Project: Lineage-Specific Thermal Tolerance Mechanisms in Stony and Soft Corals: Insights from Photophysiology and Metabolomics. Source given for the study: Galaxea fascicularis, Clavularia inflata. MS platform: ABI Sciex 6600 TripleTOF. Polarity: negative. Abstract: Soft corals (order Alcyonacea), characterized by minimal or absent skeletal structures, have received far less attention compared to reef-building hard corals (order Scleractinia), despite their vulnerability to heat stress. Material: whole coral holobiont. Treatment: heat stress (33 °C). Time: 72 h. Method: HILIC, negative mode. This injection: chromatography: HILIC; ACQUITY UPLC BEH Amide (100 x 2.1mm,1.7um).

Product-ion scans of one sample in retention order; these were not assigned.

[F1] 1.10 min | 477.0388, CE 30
{"peaks": [[78.9182,11],[80.9169,24],[174.0177,1],[227.0227,100],[280.7206,1],[283.2715,2],[284.2636,5],[284.2808,1],[306.0674,1],[357.1829,2],[395.2949,2],[399.1803,1],[417.2071,7],[477.0378,7]]}

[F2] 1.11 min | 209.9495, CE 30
{"peaks": [[59.0133,3],[60.0189,5],[61.9892,100],[78.9604,4],[80.9221,7]]}

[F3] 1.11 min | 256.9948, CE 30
{"peaks": [[78.9197,100],[80.9163,25],[96.9597,92]]}

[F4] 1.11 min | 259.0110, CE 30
{"peaks": [[78.9197,100],[80.9183,1]]}

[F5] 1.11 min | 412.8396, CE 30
{"peaks": [[78.9199,100],[78.9611,1],[80.9160,10],[96.9645,1],[199.1295,2],[200.8554,6],[293.1765,5],[306.1742,2],[325.2074,4],[330.9171,17],[330.9423,2],[332.9196,2],[345.2472,1]]}

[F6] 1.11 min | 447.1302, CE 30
{"peaks": [[59.0115,1],[61.9882,3],[78.9193,100],[80.9173,58],[96.9627,2],[155.0688,2],[191.0011,2],[227.0229,1],[311.2969,7],[347.2618,1],[387.2408,1]]}

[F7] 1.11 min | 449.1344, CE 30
{"peaks": [[78.9194,5],[80.9169,100],[180.0293,1],[227.0281,5]]}

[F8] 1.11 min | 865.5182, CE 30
{"peaks": [[80.9179,2],[769.5505,1],[771.5688,1],[791.5310,1],[791.5747,1],[862.7716,1],[865.5206,100]]}

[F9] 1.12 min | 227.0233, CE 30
{"peaks": [[79.9583,3],[96.9612,100],[227.0259,76]]}

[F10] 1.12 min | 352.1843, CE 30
{"peaks": [[78.9186,22],[80.9165,16],[96.9572,23],[210.0283,13],[227.0019,4],[227.0227,100]]}

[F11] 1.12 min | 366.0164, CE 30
{"peaks": [[61.9871,2],[78.9194,53],[80.9180,6],[163.0796,4],[330.2469,1],[330.2576,4],[348.2653,100],[348.2907,6]]}

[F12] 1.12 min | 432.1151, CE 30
{"peaks": [[61.9891,3],[78.9195,100],[80.9174,15],[158.8447,49],[162.8413,5],[175.0115,14],[228.0306,4],[375.2351,5]]}

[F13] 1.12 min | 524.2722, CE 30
{"peaks": [[78.9201,10],[80.9231,3],[169.0898,5],[287.2686,9],[331.2606,100],[335.2192,21],[524.2756,56]]}

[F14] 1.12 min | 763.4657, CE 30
{"peaks": [[703.4528,1],[761.0205,1],[763.4653,100]]}

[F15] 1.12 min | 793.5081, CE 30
{"peaks": [[78.9183,1],[719.5273,1],[719.5507,2],[733.3893,2],[763.4784,1],[793.5170,100]]}

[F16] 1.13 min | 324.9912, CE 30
{"peaks": [[59.0157,19],[78.9196,56],[80.9168,41],[91.0562,35],[96.9575,7],[150.9371,13],[166.9991,29],[180.8586,5],[194.9272,100],[227.0200,84],[237.0089,27],[293.1722,30]]}

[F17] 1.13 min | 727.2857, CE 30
{"peaks": [[78.9200,1],[80.9170,6],[391.2219,1],[547.4990,1],[557.3088,34],[558.3072,1],[559.3022,2],[565.4938,1],[601.3188,3],[601.3431,3],[645.3442,3],[645.6828,1],[647.4545,1],[727.2885,100]]}

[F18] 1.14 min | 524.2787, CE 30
{"peaks": [[78.9163,6],[80.9152,4],[80.9224,5],[143.0353,9],[161.0455,7],[169.0861,5],[273.2200,4],[317.2144,8],[331.2626,100],[331.3847,5],[335.2166,14],[335.2285,33],[467.2650,11],[524.2773,38]]}

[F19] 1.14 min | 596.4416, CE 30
{"peaks": [[80.9181,2],[594.5535,2],[596.4414,100]]}

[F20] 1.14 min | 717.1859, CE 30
{"peaks": [[78.9189,5],[593.2446,100],[593.2930,3],[596.4482,2],[637.2607,4],[657.1927,1],[717.1912,71]]}

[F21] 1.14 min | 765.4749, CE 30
{"peaks": [[691.5099,1],[765.4849,100]]}

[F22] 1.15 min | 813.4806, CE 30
{"peaks": [[303.2237,1],[717.5331,4],[719.5408,1],[738.5076,1],[739.5054,6],[739.5590,2],[750.5368,1],[752.5609,2],[753.5558,1],[753.5814,1],[765.4304,1],[765.4835,1],[813.4868,100]]}

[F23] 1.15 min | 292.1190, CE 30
{"peaks": [[61.9898,2],[79.9576,4],[80.9177,2],[106.9796,4],[106.9859,1],[124.0086,15],[292.1200,100]]}

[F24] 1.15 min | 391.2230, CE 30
{"peaks": [[78.9211,1],[80.9171,2],[152.9955,5],[255.2328,100]]}

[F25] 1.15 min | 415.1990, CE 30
{"peaks": [[78.9191,100],[80.9163,45],[253.2169,2],[255.2390,2],[333.1983,2]]}

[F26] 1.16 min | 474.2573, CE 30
{"peaks": [[78.9215,100],[80.9177,47],[192.0032,52],[281.2424,94],[281.2530,63],[394.3042,45],[430.2573,47],[474.2628,90]]}

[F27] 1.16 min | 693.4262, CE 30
{"peaks": [[335.2173,25],[339.1935,10],[357.1905,11],[693.4271,100]]}

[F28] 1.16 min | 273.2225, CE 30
{"peaks": [[78.9155,41],[80.9162,100],[85.0308,9],[96.9616,55],[99.0091,18],[140.9937,55],[169.0797,24],[169.0889,12],[193.0458,26]]}

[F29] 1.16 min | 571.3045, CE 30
{"peaks": [[59.0132,2],[229.2029,2],[235.0847,2],[252.2948,1],[253.0905,20],[255.2199,3],[273.1948,1],[275.1998,100],[391.2204,6]]}

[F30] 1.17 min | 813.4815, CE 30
{"peaks": [[61.9887,1],[739.5159,4],[739.5490,1],[752.5599,1],[753.5727,1],[813.4876,100]]}

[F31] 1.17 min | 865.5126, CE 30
{"peaks": [[769.5699,1],[791.5327,2],[791.5645,1],[813.4664,1],[813.4922,1],[865.5140,100]]}

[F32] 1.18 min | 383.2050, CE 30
{"peaks": [[59.0128,3],[69.0354,4],[81.0358,3],[95.0511,5],[97.0287,8],[99.0801,5],[127.0760,3],[137.0645,5],[139.0744,4],[175.0064,4],[175.1112,3],[322.9765,3],[347.2570,100],[365.2731,16]]}

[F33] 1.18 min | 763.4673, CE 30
{"peaks": [[763.4677,100]]}

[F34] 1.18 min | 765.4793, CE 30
{"peaks": [[691.5008,1],[763.4717,2],[765.4835,100]]}

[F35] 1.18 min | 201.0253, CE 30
{"peaks": [[59.0141,100]]}

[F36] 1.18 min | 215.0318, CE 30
{"peaks": [[59.0148,22],[96.9615,28],[135.0426,100],[154.0454,36],[161.0473,18]]}

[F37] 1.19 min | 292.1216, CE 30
{"peaks": [[41.9992,1],[61.9892,2],[79.9568,3],[80.9214,1],[80.9649,2],[106.9792,5],[124.0073,7],[292.1191,100]]}

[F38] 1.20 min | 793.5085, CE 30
{"peaks": [[719.5517,1],[793.5142,100]]}

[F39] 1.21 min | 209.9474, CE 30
{"peaks": [[41.9964,1],[61.9887,100],[78.0373,2],[118.0308,2],[146.0274,2],[163.9473,1],[165.0001,1]]}

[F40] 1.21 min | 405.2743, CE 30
{"peaks": [[78.9606,2],[405.2787,100]]}

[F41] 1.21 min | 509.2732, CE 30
{"peaks": [[78.9168,3],[101.0222,2],[119.0383,5],[135.1129,3],[152.9929,11],[161.0448,8],[175.1495,6],[229.1943,34],[253.0925,100],[273.1766,5],[273.1896,16],[281.2479,68],[349.1184,7],[405.2751,11]]}

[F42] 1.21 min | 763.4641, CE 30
{"peaks": [[761.0466,1],[763.4712,100]]}

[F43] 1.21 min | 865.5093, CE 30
{"peaks": [[763.4788,3],[791.5325,1],[865.5188,100]]}

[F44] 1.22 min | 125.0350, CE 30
{"peaks": [[42.0001,100]]}

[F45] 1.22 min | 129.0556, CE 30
{"peaks": [[67.0197,100]]}

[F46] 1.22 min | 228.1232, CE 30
{"peaks": [[79.9573,1],[96.9603,100],[97.9612,7]]}

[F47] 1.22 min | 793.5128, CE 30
{"peaks": [[793.5151,100],[793.5879,1]]}

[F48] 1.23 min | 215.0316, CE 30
{"peaks": [[59.0143,26],[96.9637,100],[135.0433,79],[136.9137,79]]}

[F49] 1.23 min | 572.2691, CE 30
{"peaks": [[61.9893,100],[143.0381,2],[235.0824,2],[253.0918,10],[254.0955,14],[255.0953,2],[274.1929,2],[275.1982,42],[276.2045,40]]}

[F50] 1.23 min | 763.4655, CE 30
{"peaks": [[761.0320,1],[763.4683,100]]}

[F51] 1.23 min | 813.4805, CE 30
{"peaks": [[61.9889,4],[739.5068,3],[750.5638,1],[752.5575,1],[752.5697,1],[753.5596,1],[763.4752,5],[813.4850,100]]}

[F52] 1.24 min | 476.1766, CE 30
{"peaks": [[61.9887,63],[80.9157,3],[192.0114,3],[283.2622,100],[356.1564,1],[402.2445,3],[416.1951,4],[419.2581,4],[419.2755,1]]}

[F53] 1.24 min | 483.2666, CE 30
{"peaks": [[112.9904,3],[125.0346,7],[145.0117,9],[152.9953,5],[173.0113,2],[242.0419,3],[245.0452,4],[255.2328,100],[273.0404,3],[303.2303,13],[305.0674,4],[391.0717,5],[451.0898,5],[483.2679,28]]}

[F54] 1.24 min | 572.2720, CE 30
{"peaks": [[61.9891,100],[161.0518,6],[253.0893,33],[254.0938,7],[275.2000,49],[276.2038,96],[307.1901,3],[365.2716,5]]}

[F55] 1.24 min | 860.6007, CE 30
{"peaks": [[61.9891,3],[211.1318,2],[363.2612,2],[413.2929,7],[712.5255,3],[772.5059,1],[772.5293,1],[786.5577,6],[828.5447,3],[828.5874,16],[860.6067,100]]}

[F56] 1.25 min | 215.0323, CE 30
{"peaks": [[59.0142,66],[61.9890,45],[136.9095,100]]}

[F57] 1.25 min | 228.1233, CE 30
{"peaks": [[61.9886,3],[79.9575,1],[80.9655,1],[85.0275,2],[96.9601,100],[97.9583,7],[97.9680,3]]}

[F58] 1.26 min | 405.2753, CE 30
{"peaks": [[78.9590,2],[405.2762,100]]}

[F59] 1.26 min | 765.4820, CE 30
{"peaks": [[765.4842,100]]}

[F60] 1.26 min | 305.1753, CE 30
{"peaks": [[41.9987,2],[59.0138,3],[61.9885,2],[95.0448,1],[125.0363,100],[143.1084,1]]}
